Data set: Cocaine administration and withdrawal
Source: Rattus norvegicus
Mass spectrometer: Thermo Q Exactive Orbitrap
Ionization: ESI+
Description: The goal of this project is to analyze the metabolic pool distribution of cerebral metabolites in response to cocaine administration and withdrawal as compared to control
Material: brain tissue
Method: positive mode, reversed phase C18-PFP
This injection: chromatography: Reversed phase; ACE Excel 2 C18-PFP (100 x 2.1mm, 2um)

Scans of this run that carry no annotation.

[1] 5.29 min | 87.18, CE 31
MZ=55.15|INT=1000 MZ=57.18|INT=97 MZ=69.10|INT=719

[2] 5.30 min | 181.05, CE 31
MZ=116.07|INT=73 MZ=132.20|INT=34 MZ=133.16|INT=617 MZ=134.14|INT=1000 MZ=135.11|INT=178 MZ=149.03|INT=50 MZ=162.02|INT=37 MZ=163.03|INT=84

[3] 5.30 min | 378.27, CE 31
MZ=144.36|INT=33 MZ=145.11|INT=230 MZ=216.71|INT=146 MZ=288.29|INT=39 MZ=288.97|INT=295 MZ=360.88|INT=1000

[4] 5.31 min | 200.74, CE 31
MZ=88.06|INT=240 MZ=102.10|INT=190 MZ=128.95|INT=142 MZ=143.15|INT=608 MZ=154.11|INT=1000 MZ=155.10|INT=168 MZ=157.10|INT=110 MZ=159.16|INT=228 MZ=164.28|INT=191 MZ=168.04|INT=284 MZ=169.13|INT=603 MZ=173.18|INT=149 MZ=182.07|INT=417 MZ=183.01|INT=689

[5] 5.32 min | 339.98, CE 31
MZ=189.15|INT=103 MZ=203.26|INT=61 MZ=213.16|INT=257 MZ=231.17|INT=1000 MZ=247.19|INT=78 MZ=249.24|INT=88 MZ=293.31|INT=48 MZ=305.15|INT=207 MZ=307.11|INT=197 MZ=308.05|INT=76 MZ=311.05|INT=69 MZ=321.20|INT=165 MZ=322.49|INT=142 MZ=323.33|INT=577

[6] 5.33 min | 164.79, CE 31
MZ=117.97|INT=39 MZ=131.98|INT=369 MZ=132.97|INT=1000 MZ=133.97|INT=83

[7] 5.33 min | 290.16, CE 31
MZ=214.86|INT=32 MZ=243.12|INT=32 MZ=244.04|INT=34 MZ=255.21|INT=31 MZ=257.02|INT=51 MZ=271.20|INT=101 MZ=272.34|INT=155 MZ=273.09|INT=1000

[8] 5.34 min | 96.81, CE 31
MZ=55.12|INT=708 MZ=57.06|INT=69 MZ=69.10|INT=674 MZ=79.15|INT=1000

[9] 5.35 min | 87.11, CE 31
MZ=55.14|INT=1000 MZ=57.19|INT=116 MZ=69.07|INT=688

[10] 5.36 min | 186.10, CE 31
MZ=110.09|INT=1000 MZ=111.16|INT=98 MZ=123.22|INT=107 MZ=126.12|INT=105 MZ=139.14|INT=140 MZ=140.12|INT=127 MZ=143.12|INT=92 MZ=151.15|INT=92 MZ=153.12|INT=523 MZ=154.10|INT=136 MZ=156.94|INT=150 MZ=167.09|INT=903 MZ=168.23|INT=372 MZ=169.05|INT=459

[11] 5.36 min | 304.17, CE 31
MZ=189.14|INT=237 MZ=228.86|INT=529 MZ=242.89|INT=317 MZ=247.14|INT=218 MZ=257.01|INT=368 MZ=271.11|INT=777 MZ=272.06|INT=527 MZ=273.13|INT=385 MZ=275.09|INT=250 MZ=277.05|INT=284 MZ=285.23|INT=1000 MZ=286.49|INT=869 MZ=287.15|INT=716 MZ=289.73|INT=241

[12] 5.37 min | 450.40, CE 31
MZ=144.99|INT=207 MZ=216.76|INT=128 MZ=288.31|INT=31 MZ=288.98|INT=342 MZ=361.09|INT=59 MZ=432.93|INT=1000

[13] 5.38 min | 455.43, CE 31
MZ=219.56|INT=102 MZ=238.61|INT=130 MZ=241.42|INT=137 MZ=291.71|INT=183 MZ=308.95|INT=91 MZ=312.51|INT=111 MZ=383.22|INT=489 MZ=387.50|INT=82 MZ=392.20|INT=93 MZ=395.56|INT=83 MZ=413.39|INT=96 MZ=436.92|INT=917 MZ=438.64|INT=154 MZ=455.35|INT=1000

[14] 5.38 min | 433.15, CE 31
MZ=145.13|INT=656 MZ=216.15|INT=622 MZ=217.10|INT=377 MZ=232.48|INT=217 MZ=240.14|INT=247 MZ=288.89|INT=1000 MZ=378.47|INT=266 MZ=387.02|INT=316 MZ=400.97|INT=550 MZ=413.98|INT=202 MZ=419.37|INT=664 MZ=420.52|INT=208 MZ=423.39|INT=455 MZ=433.48|INT=328

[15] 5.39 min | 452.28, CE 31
MZ=145.14|INT=93 MZ=146.15|INT=44 MZ=216.41|INT=31 MZ=217.02|INT=43 MZ=217.78|INT=44 MZ=288.91|INT=150 MZ=289.89|INT=236 MZ=361.87|INT=64 MZ=433.46|INT=188 MZ=434.06|INT=1000 MZ=434.98|INT=126

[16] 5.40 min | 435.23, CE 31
MZ=197.13|INT=426 MZ=375.19|INT=319 MZ=379.10|INT=496 MZ=385.04|INT=374 MZ=389.25|INT=442 MZ=391.53|INT=430 MZ=402.54|INT=451 MZ=403.37|INT=350 MZ=404.53|INT=546 MZ=405.59|INT=512 MZ=407.65|INT=655 MZ=411.68|INT=338 MZ=416.66|INT=1000 MZ=425.91|INT=302

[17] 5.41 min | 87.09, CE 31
MZ=55.09|INT=1000 MZ=57.18|INT=103 MZ=69.08|INT=586

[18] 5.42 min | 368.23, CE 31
MZ=217.20|INT=47 MZ=241.29|INT=198 MZ=255.19|INT=36 MZ=259.17|INT=317 MZ=307.24|INT=56 MZ=309.19|INT=40 MZ=321.20|INT=65 MZ=331.23|INT=46 MZ=333.37|INT=96 MZ=335.24|INT=139 MZ=336.12|INT=48 MZ=349.18|INT=208 MZ=350.29|INT=111 MZ=351.27|INT=1000

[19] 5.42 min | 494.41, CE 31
MZ=184.14|INT=330 MZ=476.35|INT=1000

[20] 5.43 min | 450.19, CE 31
MZ=144.94|INT=201 MZ=216.83|INT=128 MZ=288.45|INT=87 MZ=289.10|INT=294 MZ=360.94|INT=82 MZ=432.89|INT=1000

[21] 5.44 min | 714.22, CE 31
MZ=473.06|INT=501 MZ=528.46|INT=362 MZ=529.07|INT=1000 MZ=584.24|INT=126 MZ=585.04|INT=589

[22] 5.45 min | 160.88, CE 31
MZ=115.14|INT=32 MZ=117.04|INT=171 MZ=127.98|INT=162 MZ=129.02|INT=1000 MZ=133.16|INT=42 MZ=142.05|INT=70 MZ=143.05|INT=188 MZ=144.03|INT=37

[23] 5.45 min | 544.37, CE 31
MZ=184.08|INT=267 MZ=526.34|INT=1000 MZ=527.37|INT=34

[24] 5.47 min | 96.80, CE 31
MZ=55.23|INT=1000 MZ=69.38|INT=602 MZ=79.28|INT=202

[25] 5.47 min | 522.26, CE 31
MZ=216.88|INT=105 MZ=288.28|INT=63 MZ=288.96|INT=412 MZ=360.34|INT=45 MZ=361.00|INT=94 MZ=432.99|INT=105 MZ=504.94|INT=1000

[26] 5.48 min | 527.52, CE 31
MZ=289.80|INT=153 MZ=291.55|INT=359 MZ=326.94|INT=187 MZ=362.32|INT=161 MZ=377.24|INT=115 MZ=431.41|INT=218 MZ=455.28|INT=322 MZ=473.37|INT=189 MZ=481.27|INT=322 MZ=506.45|INT=147 MZ=508.65|INT=465 MZ=509.31|INT=386 MZ=510.14|INT=122 MZ=527.49|INT=1000

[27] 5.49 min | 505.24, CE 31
MZ=304.52|INT=236 MZ=349.12|INT=229 MZ=350.46|INT=215 MZ=363.24|INT=415 MZ=375.20|INT=209 MZ=381.15|INT=198 MZ=445.01|INT=526 MZ=446.88|INT=430 MZ=459.29|INT=287 MZ=473.12|INT=575 MZ=474.46|INT=354 MZ=480.78|INT=190 MZ=487.51|INT=1000 MZ=491.14|INT=323

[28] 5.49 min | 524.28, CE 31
MZ=216.68|INT=69 MZ=217.72|INT=39 MZ=288.97|INT=173 MZ=289.99|INT=184 MZ=361.94|INT=67 MZ=433.83|INT=68 MZ=505.93|INT=1000 MZ=507.00|INT=51

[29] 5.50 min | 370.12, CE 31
MZ=243.28|INT=130 MZ=261.14|INT=418 MZ=335.35|INT=138 MZ=353.17|INT=1000

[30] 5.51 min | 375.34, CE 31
MZ=205.17|INT=207 MZ=247.10|INT=242 MZ=265.02|INT=227 MZ=281.39|INT=352 MZ=299.27|INT=334 MZ=301.30|INT=273 MZ=315.22|INT=404 MZ=342.11|INT=561 MZ=342.96|INT=788 MZ=343.63|INT=215 MZ=345.38|INT=211 MZ=347.09|INT=230 MZ=357.22|INT=1000 MZ=366.24|INT=335
